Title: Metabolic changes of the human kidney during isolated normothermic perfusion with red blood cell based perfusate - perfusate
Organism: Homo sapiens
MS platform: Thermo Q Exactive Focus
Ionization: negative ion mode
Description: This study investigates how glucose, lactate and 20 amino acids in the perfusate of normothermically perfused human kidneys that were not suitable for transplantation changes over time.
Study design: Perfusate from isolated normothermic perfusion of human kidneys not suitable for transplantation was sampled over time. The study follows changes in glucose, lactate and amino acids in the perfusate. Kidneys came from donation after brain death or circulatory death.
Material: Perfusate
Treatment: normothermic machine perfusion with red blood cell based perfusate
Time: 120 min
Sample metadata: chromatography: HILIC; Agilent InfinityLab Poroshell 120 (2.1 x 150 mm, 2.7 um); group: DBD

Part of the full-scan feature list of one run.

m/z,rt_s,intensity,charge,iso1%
85.029,717,8.8e4,-,-
160.892,717,8.9e4,-,-
164.011,717,8.3e4,-,-
329.029,717,5.7e4,-,-
508.872,717,5.4e4,-,-
312.900,717,3.6e4,-,-
93.981,718,8.7e4,-,-
679.123,718,6.9e4,-,-
165.951,718,1.9e5,-,-
640.003,718,9.6e4,-,-
585.972,718,9.0e4,-,-
436.884,718,6.0e4,-,-
276.880,718,8.6e4,-,-
194.409,718,1.3e5,-,-
195.051,718,8.7e4,-,-
164.895,719,9.6e4,-,-
111.000,719,5.9e4,-,-
312.856,719,6.6e4,-,-
157.087,719,6.0e4,-,-
156.998,719,2.5e5,-,-
175.006,720,2.0e5,-,-
172.901,720,1.2e5,-,-
162.982,720,6.6e4,-,-
129.092,720,6.2e4,-,-
256.871,720,6.9e4,-,-
907.852,720,4.4e4,-,-
393.856,720,1.2e5,-,-
349.099,720,8.0e4,-,-
548.845,720,4.3e4,-,-
801.817,721,6.1e4,-,-
241.217,721,7.2e4,-,-
366.044,721,5.5e4,-,-
307.876,722,1.9e5,-,-
156.894,722,1.6e5,-,-
157.005,722,7.2e4,-,-
329.029,722,4.8e4,-,-
119.070,722,4.4e4,-,-
306.376,722,1.4e5,-,-
76.979,722,1.1e5,-,-
465.041,722,6.2e4,-,-
119.069,722,5.3e4,-,-
193.911,722,1.3e5,-,-
79.957,722,4.3e4,-,-
452.843,722,3.5e4,-,-
348.816,723,1.1e5,-,-
633.842,723,7.6e4,-,-
280.389,723,6.3e4,-,-
897.782,723,6.1e4,-,-
315.253,723,4.2e4,-,-
205.035,723,6.1e4,-,-
241.217,723,5.7e4,-,-
128.951,723,4.0e4,-,-
721.823,723,8.4e4,-,-
394.858,723,6.0e4,-,-
907.348,723,5.7e4,-,-
122.022,723,4.6e4,-,-
428.102,723,4.2e4,-,-
76.970,724,3.1e4,-,-
161.046,724,7.5e4,-,-
926.324,724,3.9e4,-,-
139.081,724,3.6e4,-,-
306.875,724,1.9e5,-,-
294.890,724,4.1e4,-,-
171.102,725,7.8e4,-,-
809.804,725,7.5e4,-,-
167.982,725,6.6e4,-,-
152.035,725,6.1e4,-,-
165.040,725,5.9e4,-,-
446.027,725,4.4e4,-,-
123.021,725,1.0e5,-,-
171.139,725,9.4e4,-,-
149.072,725,6.5e4,-,-
177.964,725,7.8e4,-,-
414.980,726,2.3e5,-,-
195.051,726,7.1e4,-,-
241.012,726,1.7e5,-,-
76.979,726,7.5e4,-,-
174.012,726,6.3e4,-,-
250.144,726,5.9e4,-,-
85.999,726,3.7e4,-,-
89.991,726,3.7e4,-,-
311.168,726,3.2e4,-,-
175.009,726,9.1e4,-,-
161.108,726,3.4e4,-,-
360.957,727,7.3e4,-,-
828.781,727,5.5e4,-,-
91.031,727,5.4e4,-,-
125.900,727,4.4e4,-,-
95.980,727,6.2e4,-,-
196.895,727,5.9e4,-,-
253.216,727,3.7e4,-,-
134.865,727,3.3e4,-,-
740.801,727,1.6e5,-,-
171.139,727,9.2e4,-,-
157.087,727,6.3e4,-,-
234.379,727,6.1e4,-,-
311.352,728,4.6e4,-,-
111.020,728,4.2e4,-,-
312.857,728,3.4e4,-,-
164.011,728,4.7e4,-,-
280.389,728,4.5e4,-,-
428.102,728,4.0e4,-,-
187.107,729,8.7e4,-,-
916.760,729,6.1e4,-,-
120.012,729,3.6e4,-,-
172.958,729,6.5e4,-,-
123.989,729,3.5e4,-,-
136.863,729,3.0e4,-,-
79.957,729,4.9e4,-,-
759.780,729,3.3e4,-,-
555.153,729,3.2e4,-,-
84.009,730,1.0e5,-,-
194.947,730,5.9e4,-,-
273.937,730,8.4e4,-,-
350.743,730,7.8e4,-,-
182.094,730,7.8e4,-,-
486.853,730,6.0e4,-,-
310.898,730,5.2e4,-,-
119.070,730,3.6e4,-,-
394.872,730,3.4e4,-,-
315.253,730,3.0e4,-,-
499.998,730,2.8e5,-,-
287.082,730,1.8e5,-,-
566.839,730,1.3e5,-,-
76.979,730,8.8e4,-,-
452.936,730,6.7e4,-,-
652.821,730,6.3e4,-,-
119.000,730,5.2e4,-,-
241.217,730,4.9e4,-,-
147.066,730,4.2e4,-,-
545.862,730,3.8e4,-,-
838.346,731,3.9e4,-,-
229.001,731,3.3e4,-,-
140.011,731,1.2e5,-,-
276.972,731,9.1e4,-,-
621.929,731,5.9e4,-,-
327.839,731,4.9e4,-,-
205.159,731,4.9e4,-,-
797.889,731,4.1e4,-,-
115.007,731,2.8e5,-,-
389.880,731,1.1e5,-,-
111.947,731,7.5e4,-,-
145.050,731,4.0e4,-,-
342.316,732,6.6e4,-,-
157.087,732,5.1e4,-,-
444.796,732,3.3e4,-,-
79.957,732,3.2e4,-,-
157.043,732,4.7e4,-,-
74.033,732,4.2e4,-,-
139.000,732,3.2e4,-,-
168.050,732,7.3e4,-,-
778.756,732,6.6e4,-,-
604.794,732,5.2e4,-,-
248.973,732,3.2e4,-,-
466.787,732,3.2e4,-,-
125.900,733,4.8e4,-,-
114.056,733,3.5e4,-,-
455.080,733,3.3e4,-,-
290.889,733,1.7e5,-,-
430.298,733,6.3e4,-,-
350.746,733,5.9e4,-,-
281.248,733,5.1e4,-,-
119.976,733,4.2e4,-,-
534.070,733,3.4e4,-,-
446.028,733,3.0e4,-,-
214.916,733,1.6e5,-,-
408.866,733,6.0e4,-,-
149.072,733,5.8e4,-,-
157.087,733,5.3e4,-,-
253.217,733,3.3e4,-,-
160.949,734,1.1e5,-,-
159.992,734,7.8e4,-,-
311.892,734,6.6e4,-,-
186.077,734,6.3e4,-,-
182.093,734,6.0e4,-,-
343.820,734,4.3e4,-,-
847.758,734,3.5e4,-,-
412.846,734,3.3e4,-,-
122.025,734,3.3e4,-,-
427.834,734,3.2e4,-,-
114.980,734,2.4e5,-,-
675.961,734,5.4e4,-,-
501.995,734,5.3e4,-,-
213.916,734,1.8e5,-,-
464.788,734,1.5e5,-,-
481.987,734,5.7e4,-,-
501.000,734,5.5e4,-,-
79.957,734,5.4e4,-,-
446.073,734,5.2e4,-,-
153.992,734,3.6e4,-,-
167.984,734,3.3e4,-,-
160.968,734,3.1e4,-,-
116.978,734,3.0e4,-,-
602.795,734,2.5e5,-,-
274.931,734,1.5e5,-,-
428.830,734,1.2e5,-,-
348.844,734,5.7e4,-,-
143.071,734,5.6e4,-,-
366.044,734,4.9e4,-,-
399.837,734,4.0e4,-,-
